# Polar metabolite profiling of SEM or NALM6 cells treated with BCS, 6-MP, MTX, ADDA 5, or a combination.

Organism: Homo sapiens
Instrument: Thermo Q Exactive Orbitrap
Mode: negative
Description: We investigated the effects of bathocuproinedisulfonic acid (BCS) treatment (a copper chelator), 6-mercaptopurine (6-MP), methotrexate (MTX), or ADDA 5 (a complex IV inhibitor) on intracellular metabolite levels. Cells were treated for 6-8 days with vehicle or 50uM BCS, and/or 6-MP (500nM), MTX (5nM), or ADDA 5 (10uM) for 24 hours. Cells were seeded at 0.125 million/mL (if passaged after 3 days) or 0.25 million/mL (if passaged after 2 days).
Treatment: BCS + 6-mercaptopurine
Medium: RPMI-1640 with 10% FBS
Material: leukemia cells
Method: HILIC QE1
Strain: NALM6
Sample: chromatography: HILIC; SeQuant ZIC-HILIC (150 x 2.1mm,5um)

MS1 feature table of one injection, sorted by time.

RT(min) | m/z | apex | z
6.97 | 245.972 | 1.2e6 | -
6.97 | 292.068 | 1.1e6 | -
6.97 | 331.029 | 1.1e6 | -
6.97 | 337.042 | 1.1e6 | -
6.97 | 229.977 | 1.1e6 | -
6.97 | 347.062 | 1.1e6 | -
6.97 | 380.986 | 1.0e6 | -
6.97 | 364.042 | 9.9e5 | -
6.97 | 152.035 | 9.7e5 | -
6.97 | 303.035 | 9.7e5 | -
6.97 | 310.999 | 9.5e5 | -
6.97 | 235.046 | 9.5e5 | -
6.97 | 260.993 | 9.5e5 | -
6.97 | 276.073 | 9.0e5 | -
6.97 | 343.052 | 8.9e5 | -
6.97 | 293.176 | 8.8e5 | -
6.97 | 283.265 | 8.3e5 | -
6.97 | 353.090 | 8.3e5 | -
6.97 | 369.013 | 8.3e5 | -
6.97 | 311.062 | 7.9e5 | -
6.97 | 263.041 | 7.7e5 | -
6.97 | 288.041 | 7.6e5 | -
6.97 | 159.030 | 7.6e5 | -
6.97 | 373.948 | 7.5e5 | -
6.97 | 259.046 | 7.4e5 | -
6.97 | 277.038 | 7.4e5 | -
6.97 | 684.958 | 7.3e5 | 1
6.97 | 291.073 | 7.2e5 | -
6.97 | 340.968 | 7.1e5 | -
6.97 | 563.950 | 7.0e5 | -
6.97 | 364.119 | 6.9e5 | -
6.97 | 245.078 | 6.7e5 | -
6.97 | 322.003 | 6.4e5 | -
6.97 | 319.048 | 6.4e5 | -
6.97 | 183.013 | 6.2e5 | -
6.97 | 267.009 | 5.9e5 | -
6.97 | 134.047 | 5.8e5 | -
6.97 | 304.037 | 5.5e5 | -
6.97 | 337.013 | 5.5e5 | -
6.97 | 233.031 | 5.3e5 | -
6.97 | 193.008 | 4.9e5 | -
6.97 | 259.057 | 4.8e5 | -
6.97 | 185.009 | 4.7e5 | -
6.97 | 352.057 | 4.6e5 | -
7.05 | 291.036 | 5.6e6 | -
7.05 | 306.986 | 5.1e6 | -
7.05 | 316.068 | 2.1e6 | -
7.05 | 275.014 | 7.7e5 | -
7.05 | 74.025 | 6.7e5 | -
7.11 | 320.063 | 6.9e6 | 1
7.11 | 309.047 | 5.6e6 | -
7.11 | 250.985 | 3.6e6 | 1
7.11 | 231.051 | 1.9e6 | -
7.11 | 431.078 | 1.6e6 | 1
7.11 | 277.057 | 1.5e6 | -
7.11 | 255.233 | 1.4e6 | -
7.11 | 331.029 | 1.4e6 | -
7.11 | 261.062 | 1.4e6 | -
7.11 | 281.052 | 1.2e6 | -
7.11 | 302.052 | 1.1e6 | -
7.11 | 466.085 | 1.1e6 | 1
7.11 | 321.047 | 1.1e6 | -
7.11 | 298.026 | 9.6e5 | -
7.11 | 323.063 | 9.5e5 | 1
7.11 | 275.041 | 8.6e5 | -
7.11 | 276.073 | 8.0e5 | -
7.11 | 449.106 | 7.5e5 | -
7.11 | 119.035 | 7.5e5 | -
7.11 | 263.041 | 6.9e5 | -
7.11 | 322.047 | 6.4e5 | -
7.11 | 375.999 | 6.3e5 | -
7.11 | 289.021 | 5.3e5 | -
7.11 | 380.053 | 5.1e5 | -
7.11 | 407.065 | 5.1e5 | -
7.11 | 377.035 | 4.7e5 | -
7.13 | 299.022 | 3.0e6 | 1
7.13 | 316.036 | 1.7e6 | -
7.13 | 332.032 | 7.0e5 | -
7.13 | 99.009 | 6.5e6 | -
7.13 | 317.033 | 6.2e6 | 1
7.13 | 345.028 | 6.1e6 | -
7.13 | 351.038 | 5.5e6 | 1
7.13 | 313.018 | 5.4e6 | 1
7.13 | 337.042 | 4.7e6 | -
7.13 | 289.038 | 4.4e6 | 1
7.13 | 71.014 | 4.2e6 | -
7.13 | 169.992 | 3.6e6 | -
7.13 | 364.992 | 3.1e6 | -
7.13 | 222.992 | 2.8e6 | -
7.13 | 333.028 | 2.8e6 | 1
7.13 | 305.016 | 2.7e6 | -
7.13 | 362.042 | 2.5e6 | -
7.13 | 382.966 | 2.5e6 | 1
7.13 | 229.977 | 2.0e6 | -
7.13 | 379.033 | 2.0e6 | -
7.13 | 247.046 | 1.9e6 | -
7.13 | 350.042 | 1.8e6 | -
7.13 | 276.988 | 1.3e6 | -
7.13 | 365.054 | 1.3e6 | -
7.13 | 344.031 | 1.3e6 | -
7.13 | 426.938 | 1.1e6 | 1
7.13 | 293.052 | 1.1e6 | -
7.13 | 308.982 | 1.1e6 | -
7.13 | 305.033 | 1.1e6 | -
7.13 | 349.023 | 1.0e6 | -
7.13 | 288.042 | 1.0e6 | -
7.13 | 283.988 | 1.0e6 | -
7.13 | 319.048 | 9.7e5 | -
7.13 | 361.023 | 9.2e5 | -
7.13 | 358.040 | 8.7e5 | 1
7.13 | 229.959 | 8.7e5 | -
7.13 | 245.031 | 8.3e5 | -
7.13 | 235.046 | 8.2e5 | -
7.13 | 245.972 | 8.1e5 | -
7.13 | 355.052 | 7.5e5 | -
7.13 | 166.015 | 7.1e5 | -
7.13 | 297.006 | 7.0e5 | -
7.13 | 328.992 | 7.0e5 | -
7.13 | 148.033 | 6.8e5 | -
7.13 | 380.987 | 6.7e5 | -
7.13 | 129.031 | 6.5e5 | -
7.13 | 200.020 | 6.5e5 | -
7.13 | 241.047 | 6.2e5 | -
7.13 | 308.099 | 6.2e5 | -
7.13 | 72.993 | 6.0e5 | -
7.13 | 248.078 | 5.8e5 | -
7.13 | 297.023 | 5.7e5 | -
7.13 | 232.047 | 5.7e5 | -
7.13 | 305.052 | 5.4e5 | -
7.13 | 233.031 | 5.4e5 | -
7.13 | 447.060 | 5.3e5 | -
7.13 | 405.068 | 5.2e5 | -
7.13 | 336.064 | 5.1e5 | -
7.13 | 367.033 | 5.1e5 | -
7.13 | 156.030 | 5.0e5 | -
7.13 | 378.037 | 4.7e5 | -
7.21 | 309.047 | 3.0e6 | 1
7.21 | 192.023 | 2.3e6 | -
7.21 | 307.031 | 1.2e6 | -
7.21 | 355.052 | 7.7e5 | -
7.21 | 145.028 | 6.7e5 | -
7.21 | 226.013 | 4.6e5 | -
7.27 | 249.062 | 6.4e6 | 1
7.27 | 335.043 | 6.2e6 | 1
7.27 | 345.028 | 6.1e6 | 1
7.27 | 197.808 | 5.2e6 | -
7.27 | 320.063 | 4.7e6 | -
7.27 | 195.811 | 3.9e6 | -
7.27 | 226.997 | 3.9e6 | -
7.27 | 379.033 | 3.6e6 | 1
7.27 | 123.999 | 3.4e6 | -
7.27 | 202.973 | 2.5e6 | -
7.27 | 199.805 | 2.4e6 | -
7.27 | 362.042 | 2.4e6 | -
7.27 | 242.080 | 2.3e6 | -
7.27 | 351.038 | 2.3e6 | -
7.27 | 141.020 | 2.3e6 | -
7.27 | 305.015 | 2.2e6 | -
7.27 | 299.022 | 2.2e6 | -
7.27 | 382.965 | 2.0e6 | -
7.27 | 277.057 | 2.0e6 | -
7.27 | 390.038 | 2.0e6 | -
7.27 | 106.996 | 2.0e6 | -
7.27 | 337.058 | 1.9e6 | 1
7.27 | 145.025 | 1.9e6 | -
7.27 | 309.047 | 1.8e6 | -
7.27 | 361.022 | 1.7e6 | 1
7.27 | 364.058 | 1.6e6 | -
7.27 | 145.001 | 1.6e6 | -
7.27 | 155.993 | 1.5e6 | -
7.27 | 259.985 | 1.5e6 | -
7.27 | 231.051 | 1.3e6 | -
7.27 | 247.046 | 1.3e6 | -
7.27 | 319.048 | 1.3e6 | -
7.27 | 283.987 | 1.3e6 | -
7.27 | 229.977 | 1.2e6 | -
7.27 | 439.149 | 1.2e6 | 1
7.27 | 291.073 | 1.2e6 | -
7.27 | 402.118 | 1.2e6 | -
7.27 | 291.084 | 1.0e6 | -
7.27 | 166.015 | 9.9e5 | -
7.27 | 235.046 | 9.7e5 | -
7.27 | 249.026 | 9.5e5 | -
7.27 | 160.842 | 9.4e5 | -
7.27 | 230.067 | 9.4e5 | -
7.27 | 343.971 | 9.3e5 | -
7.27 | 350.042 | 9.2e5 | -
7.27 | 349.023 | 8.8e5 | -
7.27 | 138.002 | 8.7e5 | -
7.27 | 222.992 | 8.3e5 | -
7.27 | 245.031 | 8.2e5 | -
7.27 | 330.047 | 8.1e5 | -
7.27 | 85.004 | 8.0e5 | -
7.27 | 273.073 | 8.0e5 | -
7.27 | 293.052 | 7.4e5 | -
7.27 | 276.988 | 7.4e5 | -
7.27 | 426.938 | 6.9e5 | -
7.27 | 586.992 | 6.8e5 | -
7.27 | 308.099 | 6.8e5 | -
7.27 | 302.052 | 6.7e5 | -
7.27 | 245.972 | 6.6e5 | -
7.27 | 269.880 | 6.5e5 | -
7.27 | 102.020 | 6.2e5 | -
7.27 | 305.033 | 6.1e5 | -
7.27 | 204.970 | 6.0e5 | -
7.27 | 171.030 | 5.9e5 | -
7.27 | 117.008 | 5.9e5 | -
7.27 | 200.986 | 5.9e5 | -
7.27 | 493.065 | 5.9e5 | -
7.27 | 264.073 | 5.8e5 | -
7.27 | 151.994 | 5.8e5 | -
7.27 | 140.036 | 5.5e5 | -
7.27 | 350.976 | 5.4e5 | -
7.27 | 279.054 | 5.3e5 | -
7.27 | 109.041 | 5.2e5 | -
7.27 | 336.063 | 5.1e5 | -
7.27 | 465.070 | 5.1e5 | -
7.27 | 194.046 | 5.1e5 | -
7.27 | 139.015 | 5.0e5 | -
7.27 | 319.079 | 4.9e5 | -
7.27 | 193.008 | 4.9e5 | -
7.27 | 281.052 | 4.8e5 | -
7.27 | 332.032 | 4.8e5 | -
7.27 | 229.987 | 4.7e5 | -
7.27 | 562.953 | 4.6e5 | -
7.27 | 232.046 | 4.6e5 | -
7.32 | 124.988 | 6.5e5 | -
7.32 | 409.044 | 4.6e5 | -
7.35 | 145.022 | 5.1e6 | -
7.35 | 145.061 | 1.9e6 | -
7.35 | 228.994 | 1.2e6 | -
7.35 | 130.051 | 1.1e6 | -
7.35 | 323.062 | 9.9e5 | -
7.35 | 125.024 | 9.1e5 | -
7.35 | 392.037 | 7.7e5 | 1
7.35 | 168.984 | 7.2e5 | -
7.35 | 155.035 | 6.1e5 | -
7.35 | 226.013 | 5.9e5 | -
7.35 | 172.025 | 5.4e5 | -
7.35 | 202.055 | 5.3e5 | -
7.35 | 139.999 | 4.9e5 | -
7.38 | 152.996 | 1.2e6 | -
7.45 | 242.080 | 3.6e6 | -
7.46 | 226.997 | 4.5e6 | -
7.46 | 337.042 | 3.7e6 | -
7.46 | 231.063 | 3.4e6 | -
7.46 | 228.994 | 1.7e6 | -
7.46 | 231.051 | 1.3e6 | -
7.46 | 235.046 | 5.6e5 | -
7.51 | 231.062 | 3.1e6 | -
7.51 | 145.062 | 2.6e6 | -
7.51 | 165.046 | 2.2e6 | -
7.51 | 118.051 | 1.3e6 | -
7.51 | 185.004 | 1.3e6 | -
7.51 | 286.003 | 1.3e6 | -
7.51 | 307.031 | 1.2e6 | -
7.51 | 94.925 | 1.1e6 | -
7.51 | 309.047 | 1.1e6 | -
7.51 | 92.928 | 1.1e6 | -
7.51 | 226.013 | 1.0e6 | -
7.51 | 88.041 | 8.6e5 | -
7.51 | 228.010 | 6.7e5 | -
7.51 | 110.991 | 4.7e5 | -
7.51 | 229.036 | 4.6e5 | -
7.51 | 321.081 | 4.6e5 | -
7.53 | 274.057 | 8.6e5 | -
7.54 | 382.966 | 6.7e6 | -
7.54 | 99.009 | 6.4e6 | -
7.54 | 228.994 | 6.0e6 | -
7.54 | 391.033 | 5.8e6 | 1
7.54 | 383.047 | 5.6e6 | 1
7.54 | 215.056 | 4.7e6 | -
7.54 | 125.024 | 4.7e6 | -
7.54 | 214.997 | 4.6e6 | -
7.54 | 242.080 | 4.5e6 | -
7.54 | 249.062 | 4.3e6 | -
7.54 | 215.033 | 4.1e6 | -
7.54 | 211.002 | 3.9e6 | -
7.54 | 337.058 | 3.7e6 | -
7.54 | 292.073 | 3.6e6 | 1
7.54 | 141.031 | 3.4e6 | -
7.54 | 231.051 | 3.4e6 | 1
7.54 | 155.035 | 3.4e6 | -
7.54 | 85.030 | 3.3e6 | -
7.54 | 309.064 | 3.1e6 | -
7.54 | 319.048 | 2.9e6 | 1
7.54 | 365.993 | 2.8e6 | -
7.54 | 183.007 | 2.8e6 | -
7.54 | 233.067 | 2.7e6 | 1
7.54 | 111.009 | 2.4e6 | -
7.54 | 562.954 | 2.3e6 | -
7.54 | 484.020 | 2.3e6 | 1
7.54 | 247.046 | 2.2e6 | -
7.54 | 305.052 | 2.2e6 | -
7.54 | 291.073 | 2.1e6 | -
7.54 | 230.067 | 2.1e6 | -
7.54 | 143.035 | 2.0e6 | -
7.54 | 141.020 | 2.0e6 | -
7.54 | 341.975 | 2.0e6 | 1
7.54 | 357.068 | 2.0e6 | -
7.54 | 283.987 | 2.0e6 | -
7.54 | 323.063 | 2.0e6 | 1
7.54 | 235.046 | 2.0e6 | -
7.54 | 275.041 | 1.8e6 | -
7.54 | 586.993 | 1.7e6 | -
7.54 | 195.051 | 1.7e6 | -
7.54 | 506.982 | 1.7e6 | -
7.54 | 277.057 | 1.5e6 | 1
7.54 | 206.031 | 1.5e6 | -
7.54 | 216.993 | 1.5e6 | -
7.54 | 261.062 | 1.5e6 | -
7.54 | 222.992 | 1.5e6 | -
7.54 | 217.030 | 1.4e6 | -
7.54 | 426.939 | 1.3e6 | -
7.54 | 273.073 | 1.3e6 | -
7.54 | 245.031 | 1.3e6 | -
7.54 | 210.983 | 1.2e6 | -
7.54 | 307.048 | 1.2e6 | -
7.54 | 348.058 | 1.1e6 | -
7.54 | 371.047 | 1.1e6 | 1
7.54 | 229.977 | 1.1e6 | -
7.54 | 390.037 | 1.1e6 | -
7.54 | 318.052 | 9.8e5 | -
7.54 | 308.982 | 9.6e5 | -
7.54 | 263.041 | 9.3e5 | -
7.54 | 155.993 | 9.3e5 | -
7.54 | 249.025 | 9.0e5 | -
7.54 | 375.086 | 8.9e5 | -
7.54 | 83.014 | 8.8e5 | -
7.54 | 293.052 | 8.6e5 | -
7.54 | 325.041 | 8.6e5 | -
7.54 | 198.004 | 8.5e5 | -
7.54 | 113.025 | 8.4e5 | -
7.54 | 171.030 | 8.1e5 | -
7.54 | 331.089 | 7.9e5 | -
7.54 | 168.984 | 7.9e5 | -
7.54 | 336.063 | 7.7e5 | -
7.54 | 137.025 | 7.6e5 | -
7.54 | 391.089 | 7.5e5 | -
7.54 | 295.067 | 7.4e5 | -
7.54 | 237.062 | 7.3e5 | -
7.54 | 345.068 | 7.3e5 | -
7.54 | 119.035 | 7.2e5 | -
7.54 | 308.068 | 7.1e5 | 1
7.54 | 251.078 | 7.1e5 | -
7.54 | 228.051 | 6.9e5 | -
7.54 | 185.987 | 6.4e5 | -
7.54 | 319.032 | 6.4e5 | -
7.54 | 123.020 | 6.3e5 | -
7.54 | 469.102 | 6.0e5 | -
7.54 | 245.972 | 6.0e5 | -
7.54 | 401.057 | 6.0e5 | -
7.54 | 350.993 | 5.8e5 | -
7.54 | 140.036 | 5.6e5 | -
7.54 | 355.052 | 5.5e5 | -
7.54 | 224.997 | 5.4e5 | -
7.54 | 377.073 | 5.2e5 | -
7.54 | 353.037 | 5.1e5 | -
7.54 | 293.069 | 5.1e5 | -
7.54 | 197.046 | 5.1e5 | -
7.54 | 336.047 | 5.0e5 | -
7.54 | 148.033 | 5.0e5 | -
7.54 | 362.994 | 5.0e5 | 1
7.54 | 316.068 | 4.9e5 | -
7.54 | 72.993 | 4.9e5 | -
7.54 | 380.065 | 4.8e5 | -
7.54 | 353.072 | 4.8e5 | -
7.54 | 351.094 | 4.7e5 | -
7.56 | 152.989 | 1.0e6 | -
7.59 | 364.058 | 6.8e6 | -
7.59 | 343.042 | 6.3e6 | -
7.59 | 311.063 | 6.2e6 | 1
7.59 | 337.042 | 6.0e6 | -
7.59 | 291.036 | 5.5e6 | -
7.59 | 228.994 | 4.7e6 | -
7.59 | 391.034 | 4.0e6 | -
7.59 | 353.054 | 3.8e6 | -
7.59 | 320.063 | 3.0e6 | -
7.59 | 331.073 | 2.4e6 | -
7.59 | 257.982 | 2.3e6 | -
7.59 | 231.051 | 2.2e6 | -
7.59 | 233.067 | 2.0e6 | 1
7.59 | 562.954 | 2.0e6 | -
7.59 | 335.017 | 1.7e6 | -
7.59 | 226.013 | 1.3e6 | -
7.59 | 365.994 | 1.3e6 | -
7.59 | 271.058 | 1.3e6 | -
7.59 | 341.079 | 1.3e6 | -
7.59 | 357.068 | 1.1e6 | -
7.59 | 349.998 | 1.0e6 | -
7.59 | 336.063 | 1.0e6 | -
7.59 | 276.987 | 1.0e6 | -
7.59 | 266.088 | 1.0e6 | -
7.59 | 540.055 | 1.0e6 | -
7.59 | 390.037 | 1.0e6 | -
7.59 | 351.038 | 9.9e5 | -
7.59 | 222.999 | 9.4e5 | -
7.59 | 352.058 | 8.9e5 | -
7.59 | 291.084 | 8.5e5 | -
7.59 | 259.985 | 8.4e5 | -
